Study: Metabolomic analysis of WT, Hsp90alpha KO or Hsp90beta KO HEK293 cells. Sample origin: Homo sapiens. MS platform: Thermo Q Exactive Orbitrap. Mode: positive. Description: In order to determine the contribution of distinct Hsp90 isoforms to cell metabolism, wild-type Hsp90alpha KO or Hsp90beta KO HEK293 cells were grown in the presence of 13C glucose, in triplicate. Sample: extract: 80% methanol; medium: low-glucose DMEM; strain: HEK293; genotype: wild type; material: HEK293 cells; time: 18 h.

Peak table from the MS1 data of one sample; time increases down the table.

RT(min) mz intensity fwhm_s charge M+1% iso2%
13.15 369.249 2.9e5 26 1 19 -
13.15 725.925 1.0e5 26 - - -
13.15 367.075 5.1e4 16 - - -
13.15 368.103 4.1e4 15 - - -
13.15 120.056 3.8e4 258 - - -
13.15 366.096 3.0e4 14 - - -
13.15 676.075 2.7e4 16 - - -
13.17 605.979 2.5e5 22 1 14 12
13.17 610.996 6.1e4 22 - - -
13.17 218.984 5.9e4 26 - - -
13.17 741.903 5.8e4 22 - - -
13.17 168.077 5.1e4 365 - - -
13.17 228.232 4.3e4 345 - - -
13.17 671.058 3.3e4 18 - - -
13.17 730.942 2.8e4 20 - - -
13.19 284.083 1.9e5 14 - - -
13.19 546.998 9.2e4 15 - - -
13.19 586.095 6.6e4 14 - - -
13.19 703.956 6.6e4 21 - - -
13.19 260.011 5.5e4 22 - - -
13.19 643.926 4.8e4 22 - - -
13.19 167.048 3.6e4 27 - - -
13.19 529.043 3.4e4 15 - - -
13.19 71.727 3.2e4 20 - - -
13.19 823.905 3.0e4 21 - - -
13.21 589.105 2.3e5 16 - - -
13.21 584.088 2.1e5 16 1 22 -
13.21 592.115 2.1e5 16 - - -
13.21 529.969 1.7e5 11 1 34 -
13.21 593.118 1.6e5 15 - - -
13.21 627.947 1.5e5 20 1 32 -
13.21 576.015 1.4e5 16 1 37 18
13.21 261.037 1.2e5 22 - - -
13.21 278.063 1.1e5 17 - - -
13.21 594.122 1.1e5 15 - - -
13.21 587.098 9.9e4 16 1 61 -
13.21 527.035 8.8e4 16 - - -
13.21 538.083 6.4e4 15 - - -
13.21 534.986 4.6e4 7 - - -
13.21 324.139 4.0e4 22 - - -
13.21 631.020 3.8e4 14 - - -
13.21 575.010 3.5e4 15 - - -
13.21 726.927 3.3e4 25 - - -
13.21 531.049 3.2e4 16 - - -
13.21 591.993 3.2e4 12 - - -
13.21 573.082 3.1e4 14 - - -
13.21 684.953 3.1e4 14 - - -
13.21 691.068 2.9e4 21 - - -
13.21 768.032 2.9e4 10 - - -
13.21 242.053 2.9e4 11 - - -
13.21 137.059 2.8e4 33 - - -
13.23 249.046 8.3e4 16 - - -
13.23 231.036 7.1e4 16 - - -
13.23 774.052 6.1e4 12 - - -
13.23 126.998 6.1e4 15 - - -
13.23 528.039 5.8e4 18 - - -
13.23 133.059 5.4e4 16 - - -
13.23 279.005 4.4e4 18 - - -
13.23 127.039 3.1e4 14 - - -
13.23 318.040 3.1e4 11 - - -
13.25 189.160 3.0e5 21 1 12 -
13.25 206.077 1.5e5 25 1 13 -
13.25 267.057 1.4e5 16 - - -
13.25 140.002 1.2e5 21 - - -
13.25 357.249 9.1e4 25 - - -
13.25 199.039 6.5e4 17 - - -
13.25 102.124 5.1e4 45 - - -
13.25 508.053 3.2e4 15 - - -
13.25 225.016 3.0e4 12 - - -
13.25 180.044 2.8e4 17 - - -
13.27 241.049 2.2e5 20 - - -
13.27 586.976 1.2e5 14 - - -
13.27 200.023 8.3e4 22 - - -
13.27 337.090 5.5e4 19 - - -
13.27 632.965 4.4e4 22 - - -
13.27 531.969 3.8e4 12 - - -
13.27 263.027 3.3e4 20 - - -
13.27 629.949 3.2e4 15 - - -
13.27 139.018 3.1e4 20 - - -
13.27 152.047 3.0e4 228 - - -
13.27 185.021 2.8e4 21 - - -
13.29 280.113 2.8e5 15 1 12 16
13.29 530.046 1.9e5 17 - - -
13.29 526.033 1.0e5 18 - - -
13.29 252.110 5.6e4 41 - - -
13.29 335.634 3.6e4 23 - - -
13.31 94.053 3.1e4 136 - - -
13.33 142.123 1.0e5 355 - - -
13.37 912.004 9.1e4 16 - - -
13.39 247.094 2.3e5 39 - - -
13.39 917.021 1.1e5 17 1 35 29
13.39 914.010 4.7e4 16 1 76 47
13.39 364.101 4.5e4 19 - - -
13.39 97.028 2.6e4 15 - - -
13.41 744.082 2.0e5 16 1 27 14
13.41 409.022 9.6e4 20 - - -
13.41 939.002 3.2e4 14 - - -
13.44 408.019 2.0e5 25 - - -
13.44 502.986 6.9e4 17 - - -
13.44 195.977 4.3e4 16 - - -
13.44 749.100 3.5e4 15 - - -
13.46 426.991 2.0e5 15 1 12 -
13.46 432.008 1.7e5 15 1 15 -
13.46 428.998 6.1e4 12 - - -
13.46 448.973 3.3e4 12 - - -
13.48 645.131 5.9e4 16 - - -
13.48 430.001 5.2e4 15 - - -
13.48 831.053 3.0e4 10 - - -
13.48 431.004 2.7e4 11 - - -
13.50 177.051 1.5e5 10 - - -
13.50 134.045 9.7e4 11 - - -
13.50 453.990 2.8e4 6 - - -
13.52 199.032 4.5e4 10 - - -
13.52 248.097 3.3e4 35 - - -
13.52 524.969 3.2e4 9 - - -
13.54 362.062 7.2e4 17 - - -
13.54 263.087 4.4e4 12 - - -
13.54 375.114 4.0e4 12 - - -
13.54 390.348 2.8e4 310 - - -
13.56 176.038 8.6e4 16 - - -
13.58 179.048 1.7e5 16 - - -
13.58 348.140 3.9e4 27 - - -
13.58 130.164 3.1e4 26 - - -
13.60 351.150 7.3e4 25 - - -
13.60 299.006 3.8e4 24 - - -
13.62 328.019 3.3e4 20 - - -
13.64 426.007 1.1e5 25 - - -
13.64 408.038 6.7e4 18 - - -
13.66 277.024 2.3e5 19 - - -
13.66 407.035 1.3e5 18 - - -
13.66 243.158 1.3e5 19 2 24 -
13.66 274.014 1.1e5 19 - - -
13.66 153.287 3.6e4 14 - - -
13.69 484.116 3.0e4 21 - - -
13.71 292.009 1.7e5 18 - - -
13.71 711.135 3.7e4 26 - - -
13.71 291.532 3.4e4 21 - - -
13.71 306.093 3.1e4 13 - - -
13.71 735.093 3.0e4 24 - - -
13.71 191.139 2.8e4 12 - - -
13.73 192.050 5.6e4 13 - - -
13.73 431.024 3.5e4 25 - - -
13.73 273.999 3.0e4 19 - - -
13.75 102.131 6.1e4 44 - - -
13.75 164.143 3.9e4 327 - - -
13.75 130.164 3.3e4 49 - - -
13.77 749.082 3.3e4 16 - - -
13.77 733.116 3.1e4 19 - - -
13.77 651.113 3.0e4 21 - - -
13.77 458.703 3.0e4 14 - - -
13.77 669.078 3.0e4 19 - - -
13.77 70.570 2.9e4 20 - - -
13.79 156.065 2.9e4 62 - - -
13.81 395.086 2.6e5 14 1 14 -
13.81 556.137 2.8e4 19 - - -
13.81 417.068 2.7e4 9 - - -
13.83 657.122 6.3e4 23 - - -
13.83 308.038 6.2e4 14 - - -
13.83 190.010 5.1e4 18 - - -
13.87 270.058 7.7e4 18 - - -
13.87 339.052 3.9e4 15 - - -
13.87 187.000 3.2e4 15 - - -
13.89 211.992 4.9e4 14 - - -
13.92 238.038 2.1e5 14 1 11 -
13.92 249.080 1.5e5 31 - - -
13.92 250.083 1.3e5 30 - - -
13.94 320.109 2.9e4 20 - - -
13.94 199.108 2.8e4 315 - - -
13.96 172.060 3.1e4 16 - - -
13.96 170.092 2.7e4 75 - - -
13.98 259.092 1.7e5 14 1 11 -
13.98 609.188 1.1e5 11 1 36 -
13.98 299.085 1.0e5 16 - - -
13.98 590.089 8.2e4 16 1 27 -
13.98 349.061 7.8e4 15 - - -
13.98 626.214 6.4e4 10 - - -
13.98 467.997 5.3e4 22 - - -
13.98 442.146 4.8e4 15 - - -
13.98 596.109 4.3e4 15 - - -
13.98 917.249 3.7e4 11 - - -
14.00 447.039 1.4e5 18 - - -
14.00 343.053 1.2e5 14 - - -
14.00 287.087 9.3e4 14 - - -
14.00 581.193 7.6e4 10 1 39 -
14.00 358.030 5.6e4 30 - - -
14.00 350.155 4.6e4 16 - - -
14.00 612.181 4.5e4 15 - - -
14.00 158.045 4.3e4 16 - - -
14.00 812.092 3.4e4 11 - - -
14.00 424.155 3.3e4 9 - - -
14.00 488.164 3.3e4 13 - - -
14.00 269.077 2.8e4 9 - - -
14.02 408.161 6.6e4 14 - - -
14.02 452.151 4.6e4 14 - - -
14.02 322.124 4.3e4 13 - - -
14.02 653.152 4.3e4 9 - - -
14.02 241.082 4.1e4 13 - - -
14.02 189.135 3.5e4 25 - - -
14.02 525.010 2.7e4 11 - - -
14.04 437.187 9.1e4 13 - - -
